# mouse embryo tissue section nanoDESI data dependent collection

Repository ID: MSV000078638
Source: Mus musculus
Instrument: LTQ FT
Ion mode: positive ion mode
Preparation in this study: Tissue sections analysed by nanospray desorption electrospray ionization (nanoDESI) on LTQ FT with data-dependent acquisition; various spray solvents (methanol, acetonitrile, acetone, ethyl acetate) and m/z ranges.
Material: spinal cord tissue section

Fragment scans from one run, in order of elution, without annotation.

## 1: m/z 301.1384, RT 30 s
136.085	9
154.087	26
169.964	10
189.077	9
197.135	5
211.087	15
212.052	30
225.130	17
240.116	87
241.066	13
242.095	8
242.897	49
245.121	100
246.136	11
255.182	15
268.016	12
269.165	27
270.290	15
271.059	14
272.177	35
283.131	34
284.230	6

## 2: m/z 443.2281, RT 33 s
398.770	5
399.292	100
400.194	27
413.188	14
414.186	4
415.192	5
427.287	2

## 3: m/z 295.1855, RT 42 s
170.049	25
183.100	100
237.048	19
251.182	4
263.183	78
276.182	4
277.157	46

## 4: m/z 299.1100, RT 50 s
155.045	2
186.236	9
211.022	74
212.100	4
225.110	22
227.185	3
239.142	13
240.136	4
266.240	5
267.177	5
268.222	4
271.022	100
272.116	9
281.135	2

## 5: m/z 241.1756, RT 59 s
151.007	12
177.186	13
180.105	56
181.110	99
182.091	3
196.135	8
198.135	9
208.125	25
209.118	100
210.090	10
222.140	8
223.126	40
224.227	9
225.179	33

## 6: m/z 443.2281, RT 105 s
399.166	100
400.169	27
413.280	13
414.259	4
415.252	5
427.277	2

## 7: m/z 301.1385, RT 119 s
136.000	9
154.077	33
169.005	4
170.061	19
171.095	8
180.954	5
186.017	6
192.086	5
211.141	5
212.090	9
225.098	4
240.124	100
241.214	7
245.142	56
255.178	13
257.221	5
269.212	17
271.163	11
272.066	16
282.229	4
283.115	23
284.095	4

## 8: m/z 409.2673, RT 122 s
228.182	5
267.182	5
297.182	4
298.039	11
335.131	9
351.245	36
365.315	10
376.088	19
377.322	92
390.104	100
391.311	19
392.273	18

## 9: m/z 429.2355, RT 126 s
180.998	16
185.937	27
192.096	25
267.206	25
268.235	20
294.765	18
297.988	17
301.183	22
302.214	31
316.362	12
317.162	23
331.090	12
332.325	23
355.170	21
368.238	14
369.145	100
370.122	71
371.064	18
387.453	18
410.318	11
411.294	17
419.222	15

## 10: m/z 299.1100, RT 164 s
211.071	84
225.152	23
239.091	8
266.230	4
267.229	4
269.226	4
271.124	100
272.182	2

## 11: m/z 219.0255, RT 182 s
141.091	3
145.143	45
160.979	100
163.145	14
201.134	7

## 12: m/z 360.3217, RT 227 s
170.000	20
191.098	41
214.064	100
228.069	74
244.030	9
247.025	17
248.182	2
257.091	2
301.082	17
301.943	25
303.091	2
313.226	5
323.177	8
327.246	24
329.196	24
341.127	23
343.129	13

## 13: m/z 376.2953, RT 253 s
170.043	6
185.970	47
207.062	42
214.047	5
228.084	9
230.050	100
244.187	9
259.865	12
264.178	15
299.953	4
316.032	30
317.042	55
317.903	20
319.091	2
339.091	6
345.183	9
357.091	2
358.138	5

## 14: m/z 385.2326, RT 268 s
273.034	100
287.239	91
326.818	13
353.273	4

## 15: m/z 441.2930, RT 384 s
315.137	100
316.212	15
397.320	3
408.344	12
409.285	10
423.359	5

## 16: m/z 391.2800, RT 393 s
149.105	91
167.182	5
205.131	13
297.323	10
331.365	17
332.909	5
347.000	6
359.192	46
360.362	100
361.244	26
373.240	37

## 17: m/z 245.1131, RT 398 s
101.052	17
107.955	12
109.132	12
167.112	100
176.047	10
177.088	18
181.000	5
183.219	36
185.135	12
186.863	14
209.182	5
212.134	54
213.171	97
214.139	12
215.119	72
226.195	74
227.136	94

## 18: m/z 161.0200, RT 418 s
63.094	5
83.046	12
100.976	100
102.972	9
130.135	9
143.116	10

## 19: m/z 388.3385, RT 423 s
241.227	28
326.273	5
329.955	13
331.224	28
355.263	76
356.273	5
357.184	30
369.364	6
370.091	5
371.248	100

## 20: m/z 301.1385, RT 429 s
171.091	2
240.199	89
241.201	20
242.880	25
245.096	100
246.182	2
255.162	14
269.182	27
271.134	11

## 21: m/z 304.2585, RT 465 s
245.996	33
271.274	100
272.273	4
273.096	14

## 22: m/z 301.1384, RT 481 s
240.198	100
241.272	10
242.974	57
245.148	80
246.139	5
255.190	9
269.215	32
271.227	6

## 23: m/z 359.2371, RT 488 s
247.182	5
257.273	6
283.052	24
301.027	52
327.290	81
328.188	19
329.173	100
341.359	19
342.273	5

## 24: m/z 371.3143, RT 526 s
111.091	2
129.029	36
147.069	31
227.133	6
240.864	13
259.091	100
283.325	30
299.134	5
338.182	2
339.281	58
340.270	18
353.229	11

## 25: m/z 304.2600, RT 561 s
215.186	8
245.970	49
271.191	100
272.180	24
273.196	26
285.230	4
286.228	4
287.188	8

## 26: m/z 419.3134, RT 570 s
149.089	10
274.910	22
293.111	100
294.183	7
361.097	7
386.232	5
387.279	36
388.273	2
389.364	2
401.228	16

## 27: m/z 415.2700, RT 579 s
171.044	5
172.047	3
189.068	5
190.120	3
301.122	52
302.096	100
303.179	12
356.767	9
371.143	4

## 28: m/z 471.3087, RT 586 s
227.012	100
228.153	5
267.073	52
268.135	4
413.246	12
438.364	5
439.284	5
453.372	5

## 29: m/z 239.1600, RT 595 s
111.093	10
133.091	3
151.138	7
207.158	100
221.168	29

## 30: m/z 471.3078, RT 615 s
191.138	3
227.055	100
228.150	8
267.189	51
268.148	5
413.284	11
438.278	3
439.338	9
453.285	5

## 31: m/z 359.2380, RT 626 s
185.139	23
257.146	12
269.316	10
287.226	12
297.280	17
312.182	5
313.320	10
326.182	5
327.243	100
328.173	19
329.141	67
340.268	21
341.182	15

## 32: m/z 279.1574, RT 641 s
104.142	73
154.094	24
163.183	26
166.045	19
167.091	3
221.062	100
234.174	10
260.273	3

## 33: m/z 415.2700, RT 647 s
171.021	4
189.090	4
190.128	2
301.132	54
302.094	100
303.165	15
356.008	3
357.059	3
371.184	5
398.062	3

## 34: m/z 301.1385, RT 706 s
197.182	2
211.097	10
212.102	26
225.182	2
226.137	6
233.091	2
240.215	100
241.098	8
242.971	60
245.117	69
255.233	11
269.151	28
271.164	22
272.132	36
283.185	9

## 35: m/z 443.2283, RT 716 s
399.173	100
400.154	28
413.140	14
414.248	4
415.242	5
427.298	2

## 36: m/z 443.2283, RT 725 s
399.174	100
400.172	25
401.283	4
413.244	12
414.240	3
415.282	5
427.264	2

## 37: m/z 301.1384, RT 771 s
211.091	3
212.125	15
240.200	100
242.890	88
245.103	54
255.273	2
268.138	5
269.179	26
271.141	11
272.043	28
283.193	22

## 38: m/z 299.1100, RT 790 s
210.996	72
212.064	4
225.141	26
239.075	8
240.142	4
253.177	3
266.272	2
267.135	4
271.019	100
272.108	9

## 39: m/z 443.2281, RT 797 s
399.152	100
400.242	28
413.284	13
414.274	3
415.290	5

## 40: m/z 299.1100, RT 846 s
155.171	3
211.023	76
212.177	3
225.104	25
227.145	4
239.110	12
240.136	4
266.181	3
267.126	7
268.222	4
269.179	3
271.163	100
272.166	9

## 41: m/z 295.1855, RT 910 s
183.064	100
237.000	4
262.182	5
263.162	64
277.220	31

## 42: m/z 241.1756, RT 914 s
172.957	4
180.102	20
181.048	11
208.177	34
209.123	100
223.177	8

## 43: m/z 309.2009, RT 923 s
111.092	5
221.151	31
277.123	100
278.226	3
291.166	11

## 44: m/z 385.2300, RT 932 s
273.082	100
283.182	4
287.172	87
288.229	9
324.355	68
326.916	23
353.273	15
367.231	8

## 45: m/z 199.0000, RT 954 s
137.088	12
138.061	100
138.935	90
140.138	4
153.134	10
155.175	14
166.137	3
180.108	15
181.077	71

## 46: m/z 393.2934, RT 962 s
148.953	48
167.045	9
244.040	3
245.065	2
246.002	2
259.948	8
260.776	11
279.095	28
280.140	14
281.129	100
305.305	4
323.004	5
332.053	14
333.137	6
334.025	2
349.241	3
359.274	4
361.258	4
373.219	3
374.141	10
375.192	3

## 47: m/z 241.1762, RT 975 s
173.041	3
177.185	5
180.090	14
181.090	18
208.164	23
209.016	100
223.166	9

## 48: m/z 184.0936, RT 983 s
105.102	18
124.916	100
151.052	13
165.134	16

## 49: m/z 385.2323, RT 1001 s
272.140	10
273.075	98
287.160	100
352.182	4
353.364	4

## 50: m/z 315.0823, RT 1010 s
247.046	11
254.171	53
255.227	26
256.941	100
268.187	43
282.182	5
283.185	29
296.317	10
297.182	5

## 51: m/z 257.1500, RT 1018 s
113.048	5
185.150	18
197.104	33
198.974	100
224.133	14
225.169	20
226.182	3
227.081	69

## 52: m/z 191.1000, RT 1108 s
113.091	2
131.094	10
146.134	5
161.136	5
173.065	76
174.016	100
175.012	23

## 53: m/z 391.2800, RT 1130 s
148.961	100
167.081	19
205.060	3
279.042	34
359.331	6
360.310	6
373.243	5
374.264	4

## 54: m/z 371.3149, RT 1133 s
147.000	4
210.137	8
227.091	4
239.188	14
259.136	42
298.979	66
311.221	23
338.243	22
339.268	100
352.225	8
353.368	13

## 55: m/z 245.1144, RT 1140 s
101.013	9
107.943	10
123.093	15
143.092	12
159.050	9
166.089	9
167.141	45
173.058	9
176.060	30
183.170	32
184.076	22
185.100	24
187.052	24
191.160	9
201.215	17
209.156	10
212.099	33
213.141	67
215.053	51
226.098	87
227.133	100
228.069	27

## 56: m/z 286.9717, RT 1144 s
204.965	46
215.091	4
225.096	31
228.899	100
270.319	9
273.047	9

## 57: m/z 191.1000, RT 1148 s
63.047	4
90.958	4
101.059	13
108.042	12
113.078	26
119.027	16
130.976	25
131.956	6
132.927	18
135.039	9
146.997	7
159.146	15
161.009	17
172.191	8
173.120	100
174.064	43
175.012	8

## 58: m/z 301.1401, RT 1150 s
171.059	11
185.153	7
212.114	6
213.211	7
225.095	9
232.853	12
233.998	13
240.146	89
241.217	18
243.216	7
243.875	6
244.952	100
246.166	9
255.082	18
256.930	10
269.175	32
270.097	7
271.090	17
273.132	9
283.325	7
284.202	6
285.236	8

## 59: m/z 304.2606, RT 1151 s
129.051	5
191.100	7
212.251	59
213.202	10
215.146	20
217.194	3
234.970	5
242.142	4
243.171	9
245.135	5
245.979	46
247.190	4
259.136	5
260.186	3
261.182	7
267.238	4
271.210	100
272.228	23
273.140	46
285.208	16
286.150	8
287.111	17

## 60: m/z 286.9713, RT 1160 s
150.000	4
155.091	3
173.046	5
185.182	3
197.182	3
205.012	11
215.111	41
225.145	99
226.140	6
227.087	13
228.093	34
228.949	72
230.140	8
243.050	7
244.273	3
254.145	29
255.089	19
257.138	19
268.296	100
269.095	17
272.954	10
